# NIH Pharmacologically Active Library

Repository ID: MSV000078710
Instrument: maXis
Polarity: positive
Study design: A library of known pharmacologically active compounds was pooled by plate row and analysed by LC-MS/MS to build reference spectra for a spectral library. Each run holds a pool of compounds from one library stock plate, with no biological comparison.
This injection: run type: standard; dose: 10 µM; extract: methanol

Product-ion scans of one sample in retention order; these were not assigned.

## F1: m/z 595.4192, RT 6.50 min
++++, > 60 % | 309.202
++, 5–25 % | 176.126; 189.830; 221.152; 292.816; 309.135; 310.207; 311.210; 417.105; 433.138
+, ≤ 5 % | 220.811; 244.813; 273.122; 472.163

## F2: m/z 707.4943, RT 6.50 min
++++, > 60 % | 707.487
++, 5–25 % | 537.372
+, ≤ 5 % | 177.110; 254.927; 298.961; 409.160; 507.041; 540.401; 548.337; 594.409; 641.422; 646.088; 689.737; 705.746

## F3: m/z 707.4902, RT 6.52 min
++++, > 60 % | 707.486
++, 5–25 % | 135.003; 186.086; 269.869; 272.823; 304.851; 337.846; 376.188; 403.184; 487.342; 537.395; 546.372; 569.434; 657.041

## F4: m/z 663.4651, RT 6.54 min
++++, > 60 % | 663.463
++, 5–25 % | 156.081; 265.820; 383.139; 439.201; 537.384; 641.896; 655.410
+, ≤ 5 % | 202.003; 308.885; 376.319; 386.190; 551.334; 617.059

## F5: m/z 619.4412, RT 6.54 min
++++, > 60 % | 619.437
++, 5–25 % | 437.236; 577.326
+, ≤ 5 % | 110.970; 121.114; 168.945; 187.084; 218.999; 240.954; 242.957; 434.411; 538.393; 579.335; 580.329

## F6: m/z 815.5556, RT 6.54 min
++++, > 60 % | 537.388; 538.397
++, 5–25 % | 93.000; 198.255; 232.900; 298.370; 341.022; 385.181; 435.307; 474.306; 537.187; 539.378; 539.394; 650.294

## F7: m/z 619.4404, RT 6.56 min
++++, > 60 % | 619.437
++, 5–25 % | 240.958; 409.147; 537.403; 577.333
+, ≤ 5 % | 106.996; 113.104; 128.978; 172.009; 216.988; 242.959; 283.210; 596.240; 599.568

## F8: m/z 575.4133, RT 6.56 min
++++, > 60 % | 575.411
++, 5–25 % | 393.211
+, ≤ 5 % | 161.129; 180.033; 280.060; 295.307; 318.721; 357.197; 382.140; 409.146; 422.172; 423.151; 452.918; 537.342

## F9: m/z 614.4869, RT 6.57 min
++++, > 60 % | 95.019; 145.051; 219.029; 240.960; 246.010; 329.112; 537.394
+++, 25–60 % | 126.949; 163.042; 186.942; 202.119; 219.008; 252.997; 385.155

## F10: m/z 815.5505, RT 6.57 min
++++, > 60 % | 537.394
+++, 25–60 % | 298.148; 538.387; 539.386
++, 5–25 % | 201.045; 205.215; 207.213; 242.089; 315.174; 437.144; 537.167; 537.462; 616.367; 737.470

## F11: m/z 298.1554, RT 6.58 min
++++, > 60 % | 242.092
+++, 25–60 % | 108.044; 116.062; 119.085; 124.082; 130.065; 136.051; 141.052; 149.072; 171.064; 199.062; 213.093; 234.992; 243.087

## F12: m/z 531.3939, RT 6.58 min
++++, > 60 % | 531.386
++, 5–25 % | 105.002; 115.022; 123.060; 143.014; 144.018; 144.965; 145.051; 161.029; 198.972; 243.165; 274.934; 310.257; 385.173

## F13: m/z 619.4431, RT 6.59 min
++++, > 60 % | 240.957; 577.337; 619.438
+++, 25–60 % | 146.924; 187.051; 219.009; 234.993; 287.061; 385.179; 403.155; 570.304; 578.331; 579.340; 580.324

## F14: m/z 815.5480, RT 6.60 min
++++, > 60 % | 537.384
+++, 25–60 % | 298.150; 299.154; 538.397
++, 5–25 % | 116.109; 186.124; 230.936; 237.043; 238.895; 242.085; 521.047; 535.374; 539.377; 751.524

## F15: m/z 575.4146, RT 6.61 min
++++, > 60 % | 575.407
+++, 25–60 % | 240.955
++, 5–25 % | 131.952; 143.087; 236.994; 242.955; 294.176; 301.147; 304.826; 313.089; 358.116; 409.135; 478.959; 490.237

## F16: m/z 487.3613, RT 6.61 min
++++, > 60 % | 487.356
++, 5–25 % | 135.114; 162.950; 170.106; 202.105; 242.126; 255.115; 258.883; 295.205; 345.195; 350.354; 457.219; 478.276; 485.388

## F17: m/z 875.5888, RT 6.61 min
++++, > 60 % | 361.174; 537.391
+++, 25–60 % | 538.398
++, 5–25 % | 189.135; 211.122; 222.946; 250.180; 294.877; 304.142; 362.177; 377.219; 403.187; 533.455; 657.684

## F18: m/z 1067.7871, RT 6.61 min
++++, > 60 % | 553.375
+++, 25–60 % | 313.182; 314.183; 491.172; 537.395; 538.383; 538.424; 539.409; 551.394; 554.380; 555.381; 650.268
++, 5–25 % | 263.185; 553.433

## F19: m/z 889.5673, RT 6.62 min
++++, > 60 % | 537.393
+++, 25–60 % | 538.391
++, 5–25 % | 173.094; 220.989; 316.115; 331.110; 373.290; 375.046; 398.744; 521.752; 538.496; 539.432; 553.364; 555.899

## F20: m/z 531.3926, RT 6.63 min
++++, > 60 % | 143.015
+++, 25–60 % | 104.999; 160.975; 216.980; 253.008; 293.088; 403.175; 403.184; 482.905; 502.457; 513.316
++, 5–25 % | 115.017; 195.123; 234.995

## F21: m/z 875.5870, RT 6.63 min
++++, > 60 % | 537.395; 538.395
+++, 25–60 % | 320.304; 361.174; 361.267; 447.753
++, 5–25 % | 320.871; 334.110; 365.232; 394.846; 477.210; 483.128; 555.204; 571.930

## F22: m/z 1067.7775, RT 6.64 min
++++, > 60 % | 553.382
+++, 25–60 % | 461.498; 537.385; 551.411; 554.386; 555.370
++, 5–25 % | 258.268; 287.922; 300.681; 313.178; 314.184; 555.275; 747.329; 1064.683

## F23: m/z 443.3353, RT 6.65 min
++++, > 60 % | 443.333
++, 5–25 % | 110.974; 121.100; 128.983; 185.118; 201.943; 213.072; 234.995; 253.011; 307.703
+, ≤ 5 % | 145.111; 162.976; 256.203; 370.251

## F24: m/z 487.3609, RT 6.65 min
++++, > 60 % | 487.356
++, 5–25 % | 95.011; 109.100; 123.122; 134.077; 185.026; 256.888; 294.935; 295.934; 305.151; 350.786; 383.421; 469.364; 485.369

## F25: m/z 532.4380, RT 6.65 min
++++, > 60 % | 133.031; 143.014
+++, 25–60 % | 89.009; 105.000; 144.028; 144.965; 145.015; 216.977; 233.198; 234.990; 278.995; 368.189; 384.666; 386.168

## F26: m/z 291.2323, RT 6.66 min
++++, > 60 % | 161.094; 179.106
+++, 25–60 % | 57.972; 108.085; 146.067; 180.111; 190.093
++, 5–25 % | 107.075; 189.148; 191.140; 191.182; 213.145; 235.153; 272.241

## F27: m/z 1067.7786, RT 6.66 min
++++, > 60 % | 553.370
+++, 25–60 % | 313.182; 314.214; 537.391; 538.392; 539.394; 551.866; 554.372; 556.404
++, 5–25 % | 118.079; 315.174; 476.345; 554.810; 555.367

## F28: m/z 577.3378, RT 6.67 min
++++, > 60 % | 575.411
+++, 25–60 % | 240.962
++, 5–25 % | 95.085; 168.937; 170.935; 186.948; 238.289; 242.948; 247.226; 266.116; 309.189; 319.059; 411.147; 574.475

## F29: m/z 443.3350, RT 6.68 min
++++, > 60 % | 443.330
++, 5–25 % | 177.972; 178.942; 181.963; 216.989; 235.001; 244.103; 253.002; 309.133; 313.255; 318.075; 385.159; 386.184; 412.221

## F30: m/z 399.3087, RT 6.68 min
++++, > 60 % | 399.306
++, 5–25 % | 135.125; 149.135; 152.123; 213.053; 214.131; 217.116; 224.136; 232.075; 246.179; 271.175; 275.142; 325.188; 345.902

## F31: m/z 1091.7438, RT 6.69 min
++++, > 60 % | 409.146; 577.335; 579.333
+++, 25–60 % | 411.151; 578.330
++, 5–25 % | 240.958; 280.110; 410.155; 491.586; 526.299; 537.411; 574.360; 581.342; 582.354

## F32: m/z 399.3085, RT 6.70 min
++++, > 60 % | 399.307
+++, 25–60 % | 107.086; 273.172
++, 5–25 % | 123.117; 163.154; 175.021; 214.151; 217.109; 239.159; 243.165; 262.040; 267.123; 356.293; 391.181

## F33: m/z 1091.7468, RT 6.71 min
++++, > 60 % | 577.338; 579.333
+++, 25–60 % | 242.957; 409.143; 411.148; 578.336; 580.333
++, 5–25 % | 204.992; 240.960; 371.143; 469.351; 510.030; 537.389; 575.362

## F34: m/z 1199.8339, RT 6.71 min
++++, > 60 % | 537.391
+++, 25–60 % | 538.405
++, 5–25 % | 150.060; 218.984; 252.948; 313.995; 370.201; 403.887; 536.065; 537.932; 685.441; 686.432; 687.420; 691.231

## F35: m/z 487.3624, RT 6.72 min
++++, > 60 % | 487.359
++, 5–25 % | 107.082; 144.914; 163.948; 188.147; 217.200; 276.163; 295.101; 311.296; 347.721; 362.184; 408.238; 468.997; 485.125

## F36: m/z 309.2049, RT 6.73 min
++++, > 60 % | 182.991; 201.004; 210.128
+++, 25–60 % | 94.996; 110.972; 125.947; 128.984; 155.018; 163.118; 178.152; 219.016; 222.138; 237.132; 250.164

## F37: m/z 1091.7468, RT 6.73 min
++++, > 60 % | 577.331
+++, 25–60 % | 578.340; 579.331
++, 5–25 % | 240.957; 241.960; 242.957; 248.002; 372.318; 379.390; 409.143; 411.144; 537.388; 580.332; 1074.329

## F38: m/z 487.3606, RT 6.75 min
++++, > 60 % | 487.363
+++, 25–60 % | 130.004
++, 5–25 % | 116.981; 117.848; 128.053; 185.907; 217.194; 270.082; 300.198; 333.031; 361.154; 404.199; 485.103; 485.351

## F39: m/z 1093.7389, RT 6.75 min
++++, > 60 % | 577.335; 579.326
+++, 25–60 % | 409.147; 578.329; 580.334
++, 5–25 % | 240.958; 242.953; 410.151; 411.146; 412.132; 537.405; 539.406; 576.385; 581.324

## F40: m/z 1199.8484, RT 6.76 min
++++, > 60 % | 537.391
+++, 25–60 % | 538.395
++, 5–25 % | 184.131; 332.882; 334.880; 371.197; 418.069; 433.863; 436.938; 477.975; 539.396; 646.199; 685.443; 686.441

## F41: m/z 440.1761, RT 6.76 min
++++, > 60 % | 133.097; 261.120; 278.056; 380.116; 419.185; 424.179
+++, 25–60 % | 182.982; 208.038; 235.150; 261.226; 292.077; 338.102; 388.410; 410.082

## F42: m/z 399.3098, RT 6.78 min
++++, > 60 % | 399.306
++, 5–25 % | 91.055; 107.049; 145.094; 192.872; 219.173; 223.002; 301.195; 322.170; 331.271; 344.338; 362.964; 366.995; 396.192

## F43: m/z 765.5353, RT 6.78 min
++++, > 60 % | 765.529
+++, 25–60 % | 247.138; 250.175; 537.392; 539.419
++, 5–25 % | 194.998; 197.018; 250.983; 267.162; 290.040; 392.331; 538.380; 698.394; 750.423

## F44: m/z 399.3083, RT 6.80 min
++++, > 60 % | 399.310
+++, 25–60 % | 99.083; 151.108; 201.898; 213.145; 258.893; 268.093; 311.191; 312.298; 356.201; 396.200
++, 5–25 % | 221.137; 352.145; 383.406

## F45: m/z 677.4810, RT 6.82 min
++++, > 60 % | 677.482
++, 5–25 % | 133.086; 324.998; 537.391; 538.402; 538.450; 575.993; 633.602; 673.432
+, ≤ 5 % | 240.994; 396.240; 587.042; 611.460; 627.979

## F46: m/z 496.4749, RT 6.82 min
++++, > 60 % | 135.117; 275.014; 339.324; 396.373; 396.401
+++, 25–60 % | 159.024; 180.145; 184.158; 199.150; 286.259; 397.391; 436.267; 438.031; 494.317

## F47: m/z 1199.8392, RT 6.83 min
++++, > 60 % | 537.391
++, 5–25 % | 377.946; 383.184; 384.884; 440.062; 538.401; 539.398; 540.361; 551.347; 609.419; 685.435; 686.435; 687.434; 687.466

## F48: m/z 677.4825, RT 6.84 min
++++, > 60 % | 677.481
+++, 25–60 % | 537.393
++, 5–25 % | 143.936; 157.104; 164.925; 216.974; 230.994; 266.161; 372.241; 488.084; 538.395; 562.304; 659.165; 675.433

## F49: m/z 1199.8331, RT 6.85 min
++++, > 60 % | 537.388; 538.400
++, 5–25 % | 326.047; 331.116; 480.119; 486.775; 522.429; 524.196; 525.217; 527.724; 539.398; 685.417; 686.438; 733.443

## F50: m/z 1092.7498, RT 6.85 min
++++, > 60 % | 577.330
+++, 25–60 % | 409.144; 578.339; 579.331
++, 5–25 % | 205.152; 224.948; 240.961; 242.958; 329.206; 383.893; 410.151; 411.145; 537.380; 580.333

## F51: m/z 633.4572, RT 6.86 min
++++, > 60 % | 633.453
++, 5–25 % | 116.109; 161.114; 181.980; 208.984; 265.198; 403.144; 435.216; 437.239; 473.435; 494.397; 499.815; 534.030; 576.027

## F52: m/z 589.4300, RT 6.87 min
++++, > 60 % | 589.424
++, 5–25 % | 123.135; 278.074; 278.198; 280.107; 282.146; 349.219; 410.276; 410.821; 424.181; 431.173; 432.124; 432.720; 570.413

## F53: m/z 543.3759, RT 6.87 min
++++, > 60 % | 162.933; 510.183; 540.393
+++, 25–60 % | 167.080; 205.089; 216.974; 224.985; 243.069; 247.012; 247.041; 249.186; 250.022; 291.054; 541.401

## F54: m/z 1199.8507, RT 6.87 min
++++, > 60 % | 537.391
+++, 25–60 % | 538.395
++, 5–25 % | 104.996; 249.271; 391.193; 438.198; 492.659; 539.384; 540.391; 638.999; 663.466; 685.442; 686.437; 971.884

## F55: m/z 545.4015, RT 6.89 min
++++, > 60 % | 545.398
++, 5–25 % | 129.069; 177.039; 193.193; 195.073; 218.996; 329.300; 331.098; 331.130; 349.177; 356.341; 500.301; 517.623; 535.347

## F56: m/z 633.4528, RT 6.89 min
++++, > 60 % | 633.454
+++, 25–60 % | 120.067; 305.153; 339.722; 537.402; 607.348; 627.934; 631.515
++, 5–25 % | 45.041; 95.087; 174.124; 266.087; 405.220; 567.347

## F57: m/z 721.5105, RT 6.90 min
++++, > 60 % | 721.506
++, 5–25 % | 128.998; 184.067; 280.914; 298.979; 329.243; 380.198; 430.958; 497.278; 537.379; 537.412; 611.608; 663.434; 685.453

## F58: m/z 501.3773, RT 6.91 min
++++, > 60 % | 501.374
++, 5–25 % | 85.901; 119.087; 137.027; 172.152; 202.161; 241.078; 243.783; 305.160; 318.320; 329.307; 390.307; 391.149; 399.821

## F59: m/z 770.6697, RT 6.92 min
++++, > 60 % | 143.014; 256.262
+++, 25–60 % | 158.149; 257.267; 329.216
++, 5–25 % | 70.878; 117.022; 145.012; 184.887; 260.165; 393.274; 534.872; 580.708; 768.711

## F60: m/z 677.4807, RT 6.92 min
++++, > 60 % | 677.489
++, 5–25 % | 184.074; 220.971; 262.134; 265.091; 302.056; 316.118; 319.272; 419.213; 493.256; 538.394; 539.388; 607.362; 634.320

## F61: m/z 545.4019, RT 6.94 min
++++, > 60 % | 545.397
++, 5–25 % | 95.013; 135.095; 169.053; 190.964; 192.969; 220.993; 221.015; 259.017; 259.085; 276.266; 277.051; 329.105; 423.679

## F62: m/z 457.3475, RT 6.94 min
++++, > 60 % | 457.350
+++, 25–60 % | 455.371
++, 5–25 % | 112.082; 121.105; 146.886; 147.113; 217.089; 228.069; 238.885; 264.113; 322.395; 371.431; 388.242; 422.905

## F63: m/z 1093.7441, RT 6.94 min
++++, > 60 % | 577.332
+++, 25–60 % | 578.331; 579.329
++, 5–25 % | 68.967; 143.011; 168.932; 234.995; 240.956; 409.148; 411.145; 537.395; 580.334; 580.438; 581.333

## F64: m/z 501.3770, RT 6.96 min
++++, > 60 % | 501.374
++, 5–25 % | 109.100; 124.122; 124.946; 184.934; 213.162; 217.823; 258.080; 273.139; 305.156; 341.217; 344.936; 372.333; 499.444

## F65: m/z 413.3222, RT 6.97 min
++++, > 60 % | 413.322
++, 5–25 % | 105.065; 148.077; 149.021; 158.101; 163.956; 188.134; 222.174; 227.024; 312.090; 367.262; 372.233; 397.370; 411.297

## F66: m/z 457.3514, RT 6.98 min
++++, > 60 % | 457.346
++, 5–25 % | 93.073; 113.064; 123.111; 125.099; 136.106; 180.996; 190.025; 203.173; 212.942; 261.120; 310.177; 311.661; 391.283

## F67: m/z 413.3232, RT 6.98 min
++++, > 60 % | 413.321
++, 5–25 % | 111.119; 114.089; 121.101; 203.142; 204.995; 211.107; 216.169; 224.190; 239.036; 283.850; 350.846; 373.690; 403.787

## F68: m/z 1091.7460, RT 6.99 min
++++, > 60 % | 577.334
+++, 25–60 % | 411.151; 578.335; 579.334; 580.336
++, 5–25 % | 240.957; 242.956; 333.096; 409.148; 410.149; 412.143; 441.153; 538.398; 573.040

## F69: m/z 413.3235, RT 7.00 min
++++, > 60 % | 413.321
++, 5–25 % | 95.069; 119.059; 131.089; 135.112; 138.131; 144.919; 175.147; 257.230; 272.064; 272.199; 354.386; 387.172; 398.335

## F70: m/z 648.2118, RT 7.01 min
++++, > 60 % | 422.164
+++, 25–60 % | 131.084; 278.065; 423.168; 424.167; 537.392
++, 5–25 % | 164.024; 165.202; 229.170; 276.056; 316.083; 419.960; 425.169; 604.418

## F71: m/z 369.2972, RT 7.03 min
++++, > 60 % | 95.085; 130.163; 149.138; 181.988; 185.118; 186.184; 187.951; 255.064; 256.251; 257.096; 314.224; 315.899; 367.266; 369.299

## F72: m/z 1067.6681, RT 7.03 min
++++, > 60 % | 553.255
+++, 25–60 % | 554.256
++, 5–25 % | 313.178; 537.390; 538.397; 551.417; 552.399; 553.375; 554.380; 555.262; 555.340
+, ≤ 5 % | 385.158; 551.338; 552.546

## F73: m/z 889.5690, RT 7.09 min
++++, > 60 % | 537.392
+++, 25–60 % | 538.396
++, 5–25 % | 215.181; 331.156; 348.104; 374.129; 376.255; 467.396; 481.992; 515.344; 533.915; 537.479; 537.915; 539.392

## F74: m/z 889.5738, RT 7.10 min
++++, > 60 % | 537.391
+++, 25–60 % | 538.400
++, 5–25 % | 306.089; 311.173; 325.224; 375.327; 376.253; 422.198; 441.186; 504.199; 527.368; 539.377; 790.288; 845.007

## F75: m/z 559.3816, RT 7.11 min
++++, > 60 % | 559.380
++, 5–25 % | 163.945; 164.147; 195.933; 213.099; 249.969; 373.279; 404.035; 449.380; 463.244; 465.337; 496.297; 512.794; 518.357

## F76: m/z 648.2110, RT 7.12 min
++++, > 60 % | 131.085; 278.072; 422.167
+++, 25–60 % | 279.077; 280.072; 292.089; 423.171; 424.164
++, 5–25 % | 157.102; 277.063; 293.089; 294.084; 380.119; 440.177

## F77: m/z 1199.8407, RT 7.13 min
++++, > 60 % | 537.396
+++, 25–60 % | 538.395
++, 5–25 % | 539.397; 685.439; 686.440
+, ≤ 5 % | 395.436; 403.843; 431.747; 510.286; 535.535; 536.415; 537.559; 540.412; 1196.397

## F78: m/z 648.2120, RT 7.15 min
++++, > 60 % | 278.072; 422.166
+++, 25–60 % | 131.087; 279.078; 280.073; 292.086; 423.173; 424.164
++, 5–25 % | 143.083; 276.058; 281.069; 294.086; 425.166; 440.184

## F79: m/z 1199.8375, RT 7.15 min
++++, > 60 % | 537.394
+++, 25–60 % | 538.394
++, 5–25 % | 522.197; 539.397; 541.003; 663.434; 685.441; 686.426; 686.434; 687.446
+, ≤ 5 % | 149.062; 361.885; 454.169; 499.313

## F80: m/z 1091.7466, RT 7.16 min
++++, > 60 % | 577.332; 579.338
+++, 25–60 % | 409.140; 411.147; 537.394; 578.337
++, 5–25 % | 144.017; 168.934; 226.961; 240.960; 403.112; 412.157; 580.337; 581.380

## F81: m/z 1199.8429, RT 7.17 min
++++, > 60 % | 537.393
+++, 25–60 % | 538.394
++, 5–25 % | 539.395; 540.389; 685.434; 686.437
+, ≤ 5 % | 291.799; 378.120; 440.760; 445.860; 470.262; 529.505; 559.019; 686.594

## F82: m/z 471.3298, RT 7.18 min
++++, > 60 % | 471.331
+++, 25–60 % | 82.071; 109.100; 226.125; 251.043; 336.140; 428.144; 469.407
++, 5–25 % | 150.136; 160.100; 178.067; 195.919; 373.771; 393.345

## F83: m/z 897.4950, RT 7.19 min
++++, > 60 % | 897.491
+++, 25–60 % | 107.050; 153.052; 163.108; 183.066; 327.146; 329.204; 537.390; 538.405; 563.234; 619.300; 675.346
++, 5–25 % | 233.995; 458.246

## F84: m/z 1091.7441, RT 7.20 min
++++, > 60 % | 577.331; 579.332
+++, 25–60 % | 578.337
++, 5–25 % | 172.882; 232.017; 242.965; 409.146; 410.140; 412.145; 537.398; 538.401; 580.381; 581.317; 1007.164

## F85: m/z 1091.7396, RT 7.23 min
++++, > 60 % | 577.330; 579.333
+++, 25–60 % | 240.957; 409.146; 411.139; 578.327; 580.335
++, 5–25 % | 84.059; 221.128; 242.942; 243.951; 537.399; 538.386; 575.831

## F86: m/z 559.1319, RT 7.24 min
++++, > 60 % | 559.127
+++, 25–60 % | 123.117; 149.134; 165.122; 227.051; 234.157; 251.043; 269.023; 282.041; 295.133; 358.062; 420.054; 519.377; 557.462

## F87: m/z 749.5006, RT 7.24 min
++++, > 60 % | 749.500
+++, 25–60 % | 182.940; 219.102; 231.157; 245.137; 277.890; 537.391; 709.379
++, 5–25 % | 266.285; 337.923; 390.717; 538.393; 567.252; 693.383

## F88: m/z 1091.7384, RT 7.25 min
++++, > 60 % | 577.326
+++, 25–60 % | 409.142; 537.385; 578.331; 579.330
++, 5–25 % | 203.232; 229.161; 240.950; 306.891; 408.183; 410.145; 533.777; 548.938; 580.337

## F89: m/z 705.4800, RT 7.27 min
++++, > 60 % | 705.480
+++, 25–60 % | 133.990; 343.271; 537.400; 563.358; 651.772
++, 5–25 % | 111.117; 205.141; 298.030; 332.109; 380.206; 440.225; 454.216; 659.477

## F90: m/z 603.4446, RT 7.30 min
++++, > 60 % | 537.396; 603.442
+++, 25–60 % | 171.078; 517.371
++, 5–25 % | 215.140; 232.739; 263.105; 321.235; 521.343; 539.396; 562.370; 564.525; 572.216; 600.702

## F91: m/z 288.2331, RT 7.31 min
++++, > 60 % | 272.200; 288.232
+++, 25–60 % | 273.206
++, 5–25 % | 174.092; 230.152; 258.185; 259.191
+, ≤ 5 % | 155.120; 216.137; 217.138; 232.169; 244.170; 245.175; 274.208
